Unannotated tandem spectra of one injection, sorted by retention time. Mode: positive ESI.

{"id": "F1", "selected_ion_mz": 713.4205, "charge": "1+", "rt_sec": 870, "MZ": [158.986, 216.088, 242.095, 298.208, 416.269, 459.430, 499.376, 538.435, 581.450], "rel_int": [0.05, 1.00, 0.03, 0.34, 0.13, 0.03, 0.72, 0.07, 0.48]}

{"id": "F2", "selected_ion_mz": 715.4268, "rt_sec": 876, "MZ": [123.117, 124.120, 159.065, 216.123, 217.126, 218.128, 242.138, 298.201, 299.205, 300.207, 499.301, 500.304, 501.307, 715.427], "rel_int": [0.12, 0.05, 0.03, 1.00, 0.46, 0.09, 0.04, 0.20, 0.17, 0.05, 0.11, 0.23, 0.12, 0.64]}

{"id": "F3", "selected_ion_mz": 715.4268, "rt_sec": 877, "MZ": [216.054, 217.041, 218.075, 298.196, 299.166, 300.191, 416.353, 417.345, 499.414, 500.387, 501.385, 582.468, 583.466, 649.542], "rel_int": [0.95, 0.41, 0.17, 0.49, 0.34, 0.17, 0.11, 0.09, 0.40, 1.00, 0.72, 0.35, 0.26, 0.24]}

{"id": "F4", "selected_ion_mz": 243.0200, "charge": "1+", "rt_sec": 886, "MZ": [72.094, 99.110, 117.045, 125.083, 155.970, 169.154, 199.199, 201.069, 201.878, 211.241, 218.925, 224.240, 225.110, 226.103], "rel_int": [0.05, 0.10, 0.03, 0.04, 0.03, 0.05, 0.19, 0.24, 0.04, 0.04, 0.07, 0.09, 1.00, 0.14]}

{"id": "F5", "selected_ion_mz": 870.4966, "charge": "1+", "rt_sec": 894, "MZ": [216.050, 298.192, 326.209, 373.317, 416.316, 455.312, 499.394, 573.559, 581.462, 656.507, 699.638, 738.528, 823.621, 852.775], "rel_int": [0.40, 0.22, 0.05, 0.80, 0.05, 0.42, 0.32, 0.12, 0.34, 1.00, 0.12, 0.18, 0.20, 0.15]}

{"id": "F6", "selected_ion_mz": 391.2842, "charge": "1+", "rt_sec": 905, "MZ": [71.084, 113.067, 148.967, 167.006, 219.204, 237.232, 261.037, 279.179, 331.156, 332.101, 347.219, 355.254, 361.929, 365.186], "rel_int": [0.17, 0.16, 0.97, 0.16, 0.06, 0.04, 0.12, 1.00, 0.06, 0.04, 0.04, 0.04, 0.12, 0.09]}

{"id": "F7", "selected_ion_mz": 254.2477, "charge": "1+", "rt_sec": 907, "MZ": [100.077, 123.131, 125.098, 180.091, 183.215, 184.149, 195.244, 196.238, 198.209, 210.175, 221.176, 236.269, 237.292, 244.231], "rel_int": [0.05, 0.05, 0.06, 0.06, 0.26, 0.10, 0.28, 0.08, 0.07, 0.06, 0.05, 1.00, 0.46, 0.12]}

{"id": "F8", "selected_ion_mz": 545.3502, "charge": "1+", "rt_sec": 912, "MZ": [184.062, 298.985, 372.023, 445.379, 459.039, 472.446, 478.325, 485.286, 487.065, 499.439, 527.344, 528.464, 533.374, 535.837], "rel_int": [0.54, 0.09, 0.12, 0.12, 0.11, 0.43, 0.76, 0.25, 0.15, 0.21, 1.00, 0.40, 0.10, 0.14]}

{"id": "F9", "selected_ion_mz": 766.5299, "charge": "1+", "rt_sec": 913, "MZ": [121.065, 131.070, 133.086, 147.080, 149.096, 163.112, 165.091, 175.097, 177.112, 184.073, 209.117, 247.205, 273.221, 291.232], "rel_int": [0.09, 0.05, 0.71, 0.12, 0.06, 0.04, 0.11, 0.04, 0.16, 1.00, 0.04, 0.45, 0.04, 0.57]}

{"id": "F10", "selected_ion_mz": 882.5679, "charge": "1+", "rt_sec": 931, "MZ": [216.068, 298.188, 302.272, 324.300, 385.305, 416.308, 467.420, 499.426, 581.485, 585.500, 668.627, 699.566, 750.675, 864.633], "rel_int": [0.14, 0.34, 0.06, 0.05, 0.42, 0.07, 0.55, 0.47, 0.91, 0.19, 0.44, 0.46, 1.00, 0.06]}

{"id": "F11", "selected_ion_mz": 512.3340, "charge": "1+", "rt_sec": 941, "MZ": [184.093, 327.195, 420.054, 440.372, 445.423, 446.221, 468.235, 481.508, 494.418, 495.473, 503.450], "rel_int": [0.14, 0.09, 0.02, 0.03, 0.24, 0.07, 0.05, 0.02, 1.00, 0.45, 0.04]}

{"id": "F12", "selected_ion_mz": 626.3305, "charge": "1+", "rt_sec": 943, "MZ": [184.103, 356.206, 364.375, 485.559, 566.419, 567.527, 594.568, 608.544], "rel_int": [0.04, 1.00, 0.06, 0.05, 0.65, 0.03, 0.16, 0.12]}

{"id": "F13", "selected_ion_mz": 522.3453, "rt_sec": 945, "MZ": [104.107, 184.073, 185.077, 186.078, 504.334, 522.348], "rel_int": [0.02, 1.00, 0.31, 0.22, 0.03, 0.04]}

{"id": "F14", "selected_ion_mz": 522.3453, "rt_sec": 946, "MZ": [124.879, 184.046, 185.038, 186.036, 502.438, 504.446], "rel_int": [0.02, 0.85, 0.32, 0.23, 0.06, 1.00]}

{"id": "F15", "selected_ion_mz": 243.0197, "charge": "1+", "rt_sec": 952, "MZ": [135.111, 141.129, 158.035, 159.144, 183.068, 184.081, 185.139, 187.216, 199.146, 201.183, 209.175, 215.210, 219.031, 225.191], "rel_int": [0.16, 0.13, 0.10, 0.10, 0.51, 0.22, 0.09, 0.29, 0.13, 0.52, 0.15, 0.16, 0.10, 1.00]}

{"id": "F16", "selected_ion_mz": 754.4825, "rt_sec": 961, "MZ": [184.135, 201.980, 302.213, 371.313, 385.308, 453.385, 467.481, 484.401, 585.579, 614.625, 654.555, 707.702, 722.550, 736.677], "rel_int": [0.28, 0.05, 0.07, 0.61, 0.27, 1.00, 0.12, 0.07, 0.05, 0.06, 0.58, 0.15, 0.04, 0.06]}

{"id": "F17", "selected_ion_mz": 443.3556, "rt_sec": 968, "MZ": [145.020, 216.155, 221.276, 239.294, 240.304, 246.250, 335.682, 372.730, 383.426, 384.358, 392.705, 393.404, 425.480, 434.764], "rel_int": [0.36, 0.30, 0.28, 0.36, 0.45, 0.20, 0.94, 0.26, 0.24, 0.52, 1.00, 0.20, 0.24, 0.20]}

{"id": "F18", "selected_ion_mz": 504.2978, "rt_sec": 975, "MZ": [361.337, 362.348, 363.341, 486.377, 487.389], "rel_int": [0.23, 0.20, 1.00, 0.16, 0.04]}

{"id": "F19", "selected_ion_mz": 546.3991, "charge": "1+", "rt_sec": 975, "MZ": [104.107, 121.065, 133.086, 147.080, 165.091, 177.112, 184.073, 185.077, 186.077, 209.117, 247.205, 291.232, 403.233, 472.207], "rel_int": [0.15, 0.31, 0.83, 0.12, 0.41, 0.17, 1.00, 0.35, 0.21, 0.17, 0.53, 0.71, 0.12, 0.08]}

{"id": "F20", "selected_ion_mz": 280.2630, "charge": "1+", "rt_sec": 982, "MZ": [109.091, 121.054, 135.039, 149.062, 163.140, 191.145, 205.045, 206.091, 209.172, 219.183, 245.236, 250.207, 262.331, 263.220], "rel_int": [0.09, 0.10, 0.07, 0.16, 0.12, 0.09, 0.07, 0.15, 0.18, 0.08, 0.19, 0.79, 1.00, 0.52]}

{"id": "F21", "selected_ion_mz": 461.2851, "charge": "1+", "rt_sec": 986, "MZ": [229.742, 239.089, 289.121, 373.391, 402.126, 405.322, 416.301, 417.731, 425.436, 429.333, 443.422, 444.347, 452.664, 453.715], "rel_int": [0.13, 0.16, 0.15, 0.11, 0.15, 0.18, 0.15, 0.15, 0.17, 0.15, 1.00, 0.76, 0.20, 0.15]}

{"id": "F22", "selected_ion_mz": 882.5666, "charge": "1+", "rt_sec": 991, "MZ": [184.149, 285.223, 298.223, 367.301, 385.340, 467.452, 499.407, 581.508, 585.563, 668.626, 742.671, 750.697, 782.627, 864.679], "rel_int": [0.06, 0.03, 0.41, 0.05, 0.13, 0.67, 0.33, 1.00, 0.04, 0.45, 0.06, 0.19, 0.62, 0.04]}

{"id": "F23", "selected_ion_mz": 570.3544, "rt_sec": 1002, "MZ": [184.001, 511.279, 540.488, 552.415, 553.454], "rel_int": [1.00, 0.09, 0.06, 0.99, 0.12]}

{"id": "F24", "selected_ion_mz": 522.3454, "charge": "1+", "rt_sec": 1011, "MZ": [104.107, 105.110, 123.117, 125.000, 184.073, 185.077, 186.077, 202.107, 216.123, 244.118, 262.129, 284.185, 285.181, 504.334], "rel_int": [0.32, 0.11, 0.04, 0.05, 1.00, 0.37, 0.25, 0.05, 0.06, 0.03, 0.04, 0.03, 0.03, 0.03]}

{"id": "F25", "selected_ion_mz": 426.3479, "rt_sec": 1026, "MZ": [148.105, 165.162, 246.250, 247.270, 263.288, 264.334, 265.266, 270.231, 283.206, 296.268, 297.289, 366.357, 367.237, 408.432], "rel_int": [0.28, 0.27, 0.57, 0.55, 0.36, 0.44, 0.43, 0.61, 0.38, 0.42, 0.37, 0.38, 1.00, 0.36]}

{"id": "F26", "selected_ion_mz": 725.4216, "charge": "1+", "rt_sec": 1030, "MZ": [216.152, 228.104, 298.224, 310.223, 365.401, 408.282, 499.339, 511.475, 593.579, 627.607, 665.489, 666.508, 707.609, 708.743], "rel_int": [0.35, 0.23, 0.59, 1.00, 0.09, 0.12, 0.56, 0.75, 0.12, 0.09, 0.11, 0.17, 0.16, 0.12]}

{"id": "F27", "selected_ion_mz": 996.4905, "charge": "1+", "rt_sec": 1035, "MZ": [341.349, 425.513, 465.507, 508.454, 519.581, 549.585, 563.648, 591.531, 635.718, 689.552, 758.542, 811.615, 860.579, 978.575], "rel_int": [0.47, 0.23, 0.13, 0.08, 0.22, 0.09, 0.08, 0.20, 0.07, 0.08, 0.07, 0.73, 0.07, 1.00]}

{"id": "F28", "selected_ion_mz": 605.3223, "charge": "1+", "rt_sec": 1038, "MZ": [184.124, 265.321, 321.294, 341.380, 464.503, 476.922, 531.508, 545.438, 547.503, 582.796, 587.461, 588.542, 596.037, 597.135], "rel_int": [0.21, 0.08, 0.09, 0.12, 0.09, 0.08, 0.15, 0.13, 0.13, 0.10, 0.57, 1.00, 0.08, 0.14]}

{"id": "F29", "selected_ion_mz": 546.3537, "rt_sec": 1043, "MZ": [183.985, 468.996, 474.654, 475.422, 486.289, 528.406, 529.421], "rel_int": [1.00, 0.02, 0.08, 0.03, 0.02, 0.89, 0.26]}

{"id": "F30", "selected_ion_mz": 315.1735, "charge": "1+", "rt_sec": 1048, "MZ": [111.114, 117.005, 121.007, 193.177, 194.158, 205.253, 213.102, 217.153, 255.135, 271.219, 273.272, 291.172, 297.264, 298.239], "rel_int": [0.02, 1.00, 0.03, 0.13, 0.04, 0.03, 0.03, 0.08, 0.08, 0.07, 0.06, 0.03, 0.31, 0.16]}

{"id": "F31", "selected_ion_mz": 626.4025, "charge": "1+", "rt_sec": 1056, "MZ": [184.000, 342.192, 356.164, 441.358, 594.479, 608.478], "rel_int": [0.07, 0.02, 1.00, 0.12, 0.31, 0.02]}

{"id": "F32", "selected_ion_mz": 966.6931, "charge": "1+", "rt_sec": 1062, "MZ": [125.000, 131.070, 133.086, 175.097, 177.112, 184.073, 341.304, 467.372, 478.339, 591.425, 704.410], "rel_int": [0.02, 0.05, 0.76, 0.04, 0.17, 1.00, 0.05, 0.03, 0.02, 0.03, 0.02]}

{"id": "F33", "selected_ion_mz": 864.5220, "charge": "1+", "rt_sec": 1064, "MZ": [298.132, 463.449, 485.402, 581.487, 664.557, 674.634, 692.568, 728.635, 746.677, 782.531, 796.767, 814.668, 828.772, 846.702], "rel_int": [0.17, 0.11, 0.13, 0.12, 0.20, 0.07, 0.07, 0.06, 0.09, 1.00, 0.07, 0.07, 0.06, 0.99]}

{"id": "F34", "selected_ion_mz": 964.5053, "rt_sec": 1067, "MZ": [341.375, 421.355, 425.515, 589.645, 595.676, 603.622, 661.634, 761.809, 779.608, 828.645, 846.656, 928.595, 930.727, 946.688], "rel_int": [0.41, 0.10, 0.18, 0.14, 0.09, 0.08, 0.08, 0.13, 0.84, 0.11, 0.09, 0.14, 0.22, 1.00]}

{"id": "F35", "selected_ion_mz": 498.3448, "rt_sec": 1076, "MZ": [104.107, 184.073, 185.077, 186.078, 480.336, 498.346], "rel_int": [0.03, 1.00, 0.39, 0.31, 0.04, 0.08]}

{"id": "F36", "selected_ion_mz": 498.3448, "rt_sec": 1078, "MZ": [184.026, 185.006, 185.998, 412.714, 478.505, 480.443, 481.452], "rel_int": [0.64, 0.34, 0.25, 0.05, 0.05, 1.00, 0.05]}

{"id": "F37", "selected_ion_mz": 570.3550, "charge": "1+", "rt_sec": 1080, "MZ": [184.009, 385.099, 511.315, 552.443, 553.512], "rel_int": [1.00, 0.03, 0.04, 1.00, 0.38]}

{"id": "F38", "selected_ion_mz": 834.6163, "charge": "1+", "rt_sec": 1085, "MZ": [117.091, 131.070, 133.086, 175.096, 177.112, 184.073, 221.136], "rel_int": [0.02, 0.06, 1.00, 0.03, 0.21, 0.70, 0.02]}

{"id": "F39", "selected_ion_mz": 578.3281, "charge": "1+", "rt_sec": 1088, "MZ": [104.107, 184.073, 221.006, 240.100, 266.064, 268.003, 313.273, 322.015, 459.236, 462.282, 478.329, 480.294, 518.309, 519.258], "rel_int": [1.00, 0.17, 0.08, 0.05, 0.16, 0.05, 0.05, 0.04, 0.05, 0.22, 0.10, 0.07, 0.08, 0.05]}

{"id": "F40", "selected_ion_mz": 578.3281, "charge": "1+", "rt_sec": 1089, "MZ": [184.088, 265.307, 268.030, 322.070, 364.395, 390.436, 437.401, 518.368, 519.339, 535.411, 560.443, 561.511, 569.248, 570.029], "rel_int": [0.48, 0.19, 0.15, 0.67, 0.18, 0.28, 0.21, 0.99, 0.51, 0.41, 1.00, 0.21, 0.12, 0.17]}

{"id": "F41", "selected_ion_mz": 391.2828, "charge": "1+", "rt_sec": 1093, "MZ": [71.062, 113.098, 149.007, 167.022, 261.191, 279.137, 279.948, 295.076, 299.337, 331.241, 355.441, 363.310, 373.277, 375.817], "rel_int": [0.12, 0.25, 0.96, 0.18, 0.14, 1.00, 0.05, 0.05, 0.05, 0.10, 0.11, 0.05, 0.21, 0.12]}

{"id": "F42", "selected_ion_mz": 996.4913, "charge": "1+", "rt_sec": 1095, "MZ": [341.311, 425.382, 519.438, 531.436, 549.433, 563.601, 591.538, 621.530, 635.617, 693.474, 719.690, 737.641, 811.637, 978.547], "rel_int": [0.53, 0.17, 0.42, 0.15, 0.31, 0.12, 0.23, 0.13, 0.09, 0.16, 0.10, 0.15, 1.00, 0.80]}

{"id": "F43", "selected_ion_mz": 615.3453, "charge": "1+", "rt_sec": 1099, "MZ": [414.931, 474.488, 517.542, 521.565, 523.214, 555.461, 557.480, 563.454, 579.534, 583.599, 593.367, 597.467, 598.496, 606.274], "rel_int": [0.13, 0.39, 0.19, 0.15, 0.15, 0.36, 0.34, 0.20, 0.19, 0.15, 0.16, 1.00, 0.81, 0.23]}

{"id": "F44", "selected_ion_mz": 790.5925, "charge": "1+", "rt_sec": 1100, "MZ": [117.091, 125.000, 131.070, 133.086, 177.112, 184.073, 185.077, 205.122, 341.304, 605.444, 762.886], "rel_int": [0.04, 0.07, 0.04, 1.00, 0.14, 0.88, 0.03, 0.03, 0.04, 0.02, 0.02]}

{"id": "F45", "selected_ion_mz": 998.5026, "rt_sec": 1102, "MZ": [341.319, 425.463, 467.478, 475.291, 521.442, 550.580, 580.477, 652.537, 795.535, 812.791, 813.689, 868.678, 880.644, 980.529], "rel_int": [0.25, 0.25, 0.37, 0.17, 0.15, 0.13, 1.00, 0.16, 0.25, 0.16, 0.67, 0.25, 0.16, 0.95]}

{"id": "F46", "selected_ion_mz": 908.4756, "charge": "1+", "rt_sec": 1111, "MZ": [311.184, 364.328, 568.386, 638.400, 650.344, 668.338, 698.408, 718.505, 723.617, 725.650, 767.614, 849.669, 872.586, 890.519], "rel_int": [0.16, 0.67, 0.11, 0.15, 0.15, 0.14, 0.09, 0.14, 0.13, 0.09, 0.21, 0.12, 0.15, 1.00]}

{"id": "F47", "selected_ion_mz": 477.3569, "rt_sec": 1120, "MZ": [136.992, 175.142, 193.190, 341.407, 364.218, 365.298, 417.361, 419.329, 420.366, 421.382, 434.382, 447.056, 460.441], "rel_int": [0.09, 0.02, 0.08, 1.00, 0.04, 0.06, 0.02, 0.21, 0.19, 0.58, 0.04, 0.02, 0.05]}

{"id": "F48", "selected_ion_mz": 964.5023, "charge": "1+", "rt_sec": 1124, "MZ": [341.312, 425.504, 559.560, 589.514, 603.538, 613.533, 631.590, 661.511, 669.631, 761.607, 779.626, 928.706, 930.625, 946.575], "rel_int": [0.49, 0.18, 0.13, 0.32, 0.10, 0.14, 0.21, 0.21, 0.10, 0.18, 0.92, 0.14, 0.17, 1.00]}

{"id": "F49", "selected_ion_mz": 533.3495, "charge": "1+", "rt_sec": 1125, "MZ": [136.012, 218.180, 316.126, 336.277, 391.336, 392.334, 458.346, 473.442, 477.420, 489.177, 502.893, 515.396, 524.262, 525.322], "rel_int": [0.09, 0.15, 0.09, 0.07, 0.16, 1.00, 0.06, 0.07, 0.08, 0.12, 0.20, 0.26, 0.20, 0.13]}

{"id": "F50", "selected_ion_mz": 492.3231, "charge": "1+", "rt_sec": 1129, "MZ": [184.138, 185.107, 351.363, 362.294, 365.889, 431.333, 432.406, 436.457, 450.477, 462.843, 471.942, 474.840, 475.478, 483.680], "rel_int": [0.17, 0.07, 0.10, 0.05, 0.06, 0.05, 0.10, 0.05, 0.07, 0.10, 0.07, 0.30, 1.00, 0.16]}

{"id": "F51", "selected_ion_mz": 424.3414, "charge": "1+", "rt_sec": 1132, "MZ": [165.165, 175.183, 179.168, 189.165, 241.171, 245.198, 263.308, 269.257, 281.302, 283.218, 295.282, 309.301, 406.363, 407.485], "rel_int": [0.05, 0.06, 0.04, 0.06, 0.04, 0.22, 0.15, 0.05, 0.04, 0.08, 0.05, 0.05, 0.11, 1.00]}

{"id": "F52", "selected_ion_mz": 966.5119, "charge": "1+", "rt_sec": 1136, "MZ": [341.375, 467.485, 573.747, 591.527, 632.583, 633.576, 646.573, 674.556, 704.502, 718.576, 781.625, 848.620, 932.616, 948.549], "rel_int": [0.21, 0.16, 0.11, 0.23, 0.23, 0.14, 0.13, 0.24, 0.16, 0.15, 1.00, 0.17, 0.13, 0.86]}

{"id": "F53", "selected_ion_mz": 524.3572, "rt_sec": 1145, "MZ": [184.041, 185.018, 185.996, 506.451], "rel_int": [1.00, 0.15, 0.11, 0.46]}

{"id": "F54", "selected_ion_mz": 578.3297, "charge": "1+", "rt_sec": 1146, "MZ": [104.107, 184.073, 221.006, 240.100, 266.064, 313.274, 459.236, 462.283, 478.329, 480.293, 518.309, 519.257, 560.320, 578.331], "rel_int": [1.00, 0.03, 0.06, 0.04, 0.11, 0.03, 0.04, 0.17, 0.08, 0.05, 0.07, 0.05, 0.04, 0.04]}

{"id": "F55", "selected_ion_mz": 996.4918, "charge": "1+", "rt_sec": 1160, "MZ": [341.264, 425.343, 465.297, 477.422, 491.473, 519.445, 531.444, 545.435, 549.538, 563.460, 686.464, 811.536, 878.612, 978.575], "rel_int": [0.50, 0.46, 0.51, 0.24, 0.14, 0.65, 0.29, 0.23, 0.25, 0.24, 0.19, 0.97, 0.17, 1.00]}

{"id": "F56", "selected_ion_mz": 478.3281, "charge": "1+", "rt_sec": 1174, "MZ": [341.382, 342.346, 371.059, 416.405, 419.347, 420.323, 421.418, 422.386, 434.405], "rel_int": [0.09, 0.05, 0.06, 0.02, 1.00, 0.10, 0.03, 0.03, 0.03]}

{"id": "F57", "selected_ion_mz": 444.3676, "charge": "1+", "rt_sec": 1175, "MZ": [144.091, 145.014, 167.155, 265.280, 269.209, 283.243, 297.240, 325.390, 367.357, 385.382, 386.391, 388.360, 426.428, 427.431], "rel_int": [0.07, 0.49, 0.05, 0.34, 0.08, 0.30, 0.19, 0.05, 0.61, 1.00, 0.05, 0.08, 0.08, 0.09]}

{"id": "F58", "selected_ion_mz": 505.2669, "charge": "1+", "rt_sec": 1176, "MZ": [123.098, 135.965, 162.048, 165.107, 218.062, 341.315, 364.339, 411.303, 445.362, 446.435, 449.381, 458.351, 475.515, 487.364], "rel_int": [0.04, 1.00, 0.04, 0.04, 0.26, 0.24, 0.11, 0.16, 0.23, 0.09, 0.03, 0.14, 0.03, 0.08]}

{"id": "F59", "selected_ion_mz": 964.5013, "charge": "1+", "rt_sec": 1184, "MZ": [341.393, 421.253, 425.385, 465.501, 559.510, 571.544, 589.566, 761.662, 774.575, 779.663, 846.691, 928.737, 930.717, 946.710], "rel_int": [0.49, 0.11, 0.30, 0.13, 0.12, 0.08, 0.20, 0.12, 0.08, 0.74, 0.08, 0.09, 0.18, 1.00]}

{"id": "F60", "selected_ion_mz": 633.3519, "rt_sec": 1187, "MZ": [216.075, 298.215, 383.287, 419.272, 448.476, 501.472, 533.619, 546.479, 567.510, 570.495, 597.476, 615.467], "rel_int": [0.27, 0.03, 0.12, 0.49, 0.03, 0.03, 0.02, 0.04, 0.07, 0.03, 1.00, 0.05]}

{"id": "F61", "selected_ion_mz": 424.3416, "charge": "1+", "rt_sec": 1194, "MZ": [137.017, 151.090, 245.258, 253.192, 263.317, 269.328, 281.321, 283.333, 364.358, 365.383, 366.416, 394.302, 406.370, 407.425], "rel_int": [0.06, 0.05, 0.29, 0.05, 0.27, 0.06, 0.12, 0.07, 0.13, 1.00, 0.08, 0.05, 0.11, 0.46]}

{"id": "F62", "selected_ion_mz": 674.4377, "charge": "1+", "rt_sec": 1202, "MZ": [184.019, 364.274, 390.365, 489.561, 533.476, 562.323, 587.483, 615.492, 618.461, 624.407, 631.615, 642.577, 656.427, 657.513], "rel_int": [1.00, 0.03, 0.02, 0.13, 0.03, 0.02, 0.07, 0.06, 0.03, 0.06, 0.03, 0.04, 0.17, 0.06]}

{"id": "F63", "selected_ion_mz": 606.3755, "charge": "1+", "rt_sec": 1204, "MZ": [184.065, 390.421, 465.534, 508.496, 546.526, 574.355, 588.522, 589.574, 597.397, 598.056], "rel_int": [1.00, 0.04, 0.11, 0.08, 0.07, 0.03, 0.13, 0.03, 0.07, 0.04]}

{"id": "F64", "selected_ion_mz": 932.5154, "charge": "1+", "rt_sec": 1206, "MZ": [341.357, 599.641, 629.659, 635.618, 653.599, 671.618, 711.660, 729.572, 747.658, 820.695, 838.694, 896.633, 914.031, 914.668], "rel_int": [0.19, 0.11, 0.15, 0.17, 0.52, 0.30, 0.09, 0.26, 1.00, 0.10, 0.12, 0.26, 0.18, 0.74]}

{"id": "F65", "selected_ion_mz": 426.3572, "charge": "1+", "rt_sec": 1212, "MZ": [156.983, 167.121, 195.187, 227.096, 241.148, 247.243, 255.133, 265.280, 269.136, 283.184, 297.230, 311.241, 325.296, 367.353], "rel_int": [0.06, 0.04, 0.04, 0.05, 0.10, 0.16, 0.18, 0.31, 0.21, 0.22, 0.28, 0.23, 0.09, 1.00]}

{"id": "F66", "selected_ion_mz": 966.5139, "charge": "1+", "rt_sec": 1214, "MZ": [341.387, 425.505, 467.445, 561.570, 580.524, 591.610, 626.573, 632.505, 770.428, 776.460, 781.650, 930.533, 932.722, 948.565], "rel_int": [0.29, 0.12, 0.19, 0.16, 0.27, 0.14, 0.18, 0.17, 0.19, 0.18, 0.87, 0.14, 0.11, 1.00]}

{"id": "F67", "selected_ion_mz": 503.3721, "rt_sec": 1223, "MZ": [135.043, 163.054, 219.093, 341.316, 362.320, 442.367, 443.369, 445.348, 447.316, 459.504, 460.370, 485.476, 486.468], "rel_int": [0.02, 0.05, 0.07, 0.14, 0.16, 0.11, 0.02, 1.00, 0.09, 0.02, 0.08, 0.09, 0.07]}

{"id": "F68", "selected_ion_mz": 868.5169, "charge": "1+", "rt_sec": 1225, "MZ": [202.074, 216.085, 298.203, 324.321, 371.242, 453.348, 499.385, 571.473, 581.469, 654.545, 699.617, 736.607, 821.641, 850.765], "rel_int": [0.06, 0.35, 0.21, 0.12, 1.00, 0.46, 0.45, 0.14, 0.36, 0.73, 0.13, 0.13, 0.23, 0.16]}

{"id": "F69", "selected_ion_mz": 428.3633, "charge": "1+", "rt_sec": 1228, "MZ": [248.254, 256.256, 265.289, 266.268, 269.225, 270.275, 284.312, 298.318, 312.314, 313.368, 367.454, 368.388, 369.383, 398.382], "rel_int": [0.22, 0.12, 0.12, 0.36, 0.12, 0.22, 0.22, 0.23, 0.18, 0.13, 0.13, 1.00, 0.72, 0.15]}

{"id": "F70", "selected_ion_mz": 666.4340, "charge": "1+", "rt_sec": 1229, "MZ": [183.985, 390.386, 463.543, 481.440, 525.531, 616.497, 620.622, 634.615, 648.496, 649.593], "rel_int": [0.32, 0.02, 0.02, 0.18, 0.06, 1.00, 0.02, 0.03, 0.19, 0.02]}

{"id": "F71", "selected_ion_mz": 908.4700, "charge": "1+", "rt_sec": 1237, "MZ": [107.049, 109.065, 129.054, 135.044, 155.010, 157.050, 159.065, 184.073, 211.097, 266.283, 283.119, 341.303, 364.260, 563.393], "rel_int": [0.18, 0.13, 0.10, 0.18, 0.12, 0.14, 0.11, 1.00, 0.08, 0.20, 0.07, 0.11, 0.29, 0.07]}

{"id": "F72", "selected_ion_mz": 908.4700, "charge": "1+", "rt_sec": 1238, "MZ": [253.065, 341.381, 364.250, 439.391, 545.304, 588.460, 616.494, 624.380, 668.286, 718.519, 723.598, 767.505, 790.497, 890.504], "rel_int": [0.10, 0.11, 1.00, 0.27, 0.16, 0.13, 0.23, 0.15, 0.18, 0.11, 0.31, 0.28, 0.21, 0.87]}

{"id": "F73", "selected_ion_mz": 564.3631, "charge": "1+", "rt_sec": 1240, "MZ": [184.030, 324.259, 364.328, 423.400, 504.473, 546.493, 547.459], "rel_int": [1.00, 0.09, 0.19, 0.71, 0.05, 0.21, 0.07]}

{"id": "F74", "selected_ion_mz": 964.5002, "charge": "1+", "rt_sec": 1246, "MZ": [341.309, 425.464, 465.514, 505.599, 559.550, 571.492, 589.598, 603.566, 705.626, 726.576, 761.752, 779.652, 928.715, 946.601], "rel_int": [0.34, 0.17, 0.08, 0.09, 0.17, 0.08, 0.14, 0.09, 0.07, 0.08, 0.11, 0.58, 0.07, 1.00]}

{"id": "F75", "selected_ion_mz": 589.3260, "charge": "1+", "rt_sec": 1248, "MZ": [323.112, 341.159, 365.356, 389.444, 407.467, 446.222, 448.394, 529.270, 530.459, 531.398, 545.451, 553.321, 571.369, 572.460], "rel_int": [0.18, 0.14, 0.13, 0.24, 0.21, 0.25, 0.15, 0.41, 0.16, 1.00, 0.38, 0.18, 0.50, 0.14]}

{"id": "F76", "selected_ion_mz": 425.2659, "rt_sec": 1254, "MZ": [137.062, 156.961, 227.159, 241.135, 245.277, 247.238, 255.139, 265.314, 269.189, 283.193, 297.205, 311.256, 365.278, 367.312], "rel_int": [0.06, 0.07, 0.11, 0.10, 0.10, 0.16, 0.17, 0.29, 0.26, 0.27, 0.29, 0.20, 0.16, 1.00]}

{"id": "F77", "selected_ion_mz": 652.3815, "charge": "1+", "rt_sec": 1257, "MZ": [184.046, 341.367, 467.469, 511.513, 526.354, 536.622, 602.497, 620.708, 634.472, 635.588], "rel_int": [0.07, 0.03, 1.00, 0.10, 0.02, 0.04, 0.15, 0.02, 0.82, 0.02]}

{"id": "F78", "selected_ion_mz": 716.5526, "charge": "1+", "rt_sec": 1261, "MZ": [131.070, 133.086, 175.096, 177.112, 184.073, 221.138, 341.306, 575.398], "rel_int": [0.04, 1.00, 0.02, 0.24, 0.49, 0.03, 0.02, 0.02]}

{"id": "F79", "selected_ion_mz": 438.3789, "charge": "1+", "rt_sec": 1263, "MZ": [239.115, 253.179, 284.324, 420.357, 421.402], "rel_int": [0.18, 0.02, 0.11, 0.45, 1.00]}

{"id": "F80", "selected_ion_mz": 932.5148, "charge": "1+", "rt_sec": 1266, "MZ": [341.366, 425.493, 599.566, 611.621, 629.641, 643.583, 653.615, 655.745, 729.678, 747.635, 796.633, 814.610, 896.703, 914.636], "rel_int": [0.28, 0.09, 0.11, 0.13, 0.24, 0.18, 0.07, 0.11, 0.19, 0.99, 0.12, 0.13, 0.06, 1.00]}

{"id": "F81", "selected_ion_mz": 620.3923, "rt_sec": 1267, "MZ": [184.002, 257.147, 364.266, 366.365, 390.377, 479.434, 522.485, 562.505, 577.527, 585.388, 588.655, 602.465, 603.474, 611.198], "rel_int": [1.00, 0.04, 0.44, 0.03, 0.05, 0.29, 0.03, 0.03, 0.03, 0.02, 0.02, 0.32, 0.06, 0.04]}

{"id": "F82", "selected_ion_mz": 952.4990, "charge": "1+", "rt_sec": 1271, "MZ": [95.085, 142.027, 155.010, 163.075, 184.073, 191.070, 310.310, 341.304, 395.315, 425.325, 519.365, 549.378, 591.387, 621.401], "rel_int": [0.07, 0.06, 0.08, 0.08, 0.56, 0.05, 0.08, 1.00, 0.21, 0.50, 0.07, 0.30, 0.06, 0.10]}

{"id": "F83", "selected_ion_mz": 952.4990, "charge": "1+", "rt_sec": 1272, "MZ": [341.321, 425.391, 549.422, 566.429, 591.453, 621.546, 635.518, 690.546, 714.508, 762.602, 811.659, 834.534, 918.657, 934.610], "rel_int": [0.87, 0.59, 0.40, 0.12, 0.21, 0.15, 0.12, 0.12, 0.14, 0.17, 0.47, 0.18, 0.14, 1.00]}

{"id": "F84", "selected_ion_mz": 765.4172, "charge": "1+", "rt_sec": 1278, "MZ": [184.073, 192.023, 208.823, 239.953, 253.135, 449.107, 563.229, 575.220, 667.471, 765.412], "rel_int": [1.00, 0.06, 0.06, 0.05, 0.07, 0.07, 0.06, 0.08, 0.08, 0.11]}

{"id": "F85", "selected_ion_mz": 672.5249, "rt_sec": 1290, "MZ": [125.000, 133.086, 177.112, 184.073, 234.112, 341.304, 395.314, 489.358, 574.403], "rel_int": [0.03, 0.56, 0.12, 1.00, 0.03, 0.08, 0.02, 0.03, 0.02]}

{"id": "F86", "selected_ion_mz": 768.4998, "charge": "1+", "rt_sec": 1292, "MZ": [183.966, 324.295, 371.258, 399.363, 453.320, 481.395, 571.387, 627.588, 693.500, 709.493, 721.570, 722.550, 736.537, 750.495], "rel_int": [0.12, 0.07, 0.15, 0.26, 0.47, 0.23, 0.36, 1.00, 0.06, 0.08, 0.34, 0.05, 0.07, 0.31]}

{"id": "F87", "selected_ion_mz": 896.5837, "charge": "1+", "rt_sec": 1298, "MZ": [298.183, 399.391, 481.425, 499.479, 581.476, 682.604, 699.474, 711.701, 764.637, 766.623, 821.667, 836.698, 864.757, 878.592], "rel_int": [0.43, 0.12, 0.54, 0.18, 1.00, 0.20, 0.57, 0.15, 0.97, 0.15, 0.17, 0.11, 0.10, 0.57]}

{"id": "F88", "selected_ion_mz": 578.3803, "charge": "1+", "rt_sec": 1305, "MZ": [184.026, 338.202, 341.420, 364.333, 437.425, 480.470, 560.508], "rel_int": [1.00, 0.07, 0.02, 0.04, 0.19, 0.03, 0.13]}

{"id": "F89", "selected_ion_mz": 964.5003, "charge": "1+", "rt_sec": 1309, "MZ": [341.344, 425.447, 465.470, 505.411, 517.497, 541.421, 559.283, 603.492, 672.470, 779.584, 928.591, 930.559, 932.770, 946.586], "rel_int": [0.46, 0.28, 0.14, 0.65, 0.11, 0.14, 0.22, 0.12, 0.19, 0.94, 0.22, 0.14, 0.10, 1.00]}

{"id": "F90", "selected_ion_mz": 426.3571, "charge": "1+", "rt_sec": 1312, "MZ": [156.989, 181.145, 227.134, 241.163, 247.253, 255.190, 265.243, 269.178, 283.222, 297.235, 311.278, 325.287, 367.337, 384.874], "rel_int": [0.05, 0.04, 0.07, 0.10, 0.16, 0.15, 0.36, 0.21, 0.28, 0.22, 0.19, 0.07, 1.00, 0.05]}

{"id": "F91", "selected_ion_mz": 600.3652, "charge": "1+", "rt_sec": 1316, "MZ": [109.065, 129.054, 135.080, 137.060, 163.075, 211.096, 237.112, 266.284, 292.300, 357.315, 364.261, 385.310, 390.276, 459.347], "rel_int": [0.12, 0.17, 0.27, 0.64, 0.10, 1.00, 0.44, 0.12, 0.17, 0.17, 0.06, 0.11, 0.12, 0.20]}

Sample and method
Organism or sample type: Papio anubis
MS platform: LTQ Orbitrap Velos (Thermo Scientific)
Material: fetal cardiac tissue
Dataset: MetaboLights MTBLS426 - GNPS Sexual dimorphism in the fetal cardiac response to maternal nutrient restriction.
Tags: Papio anubis
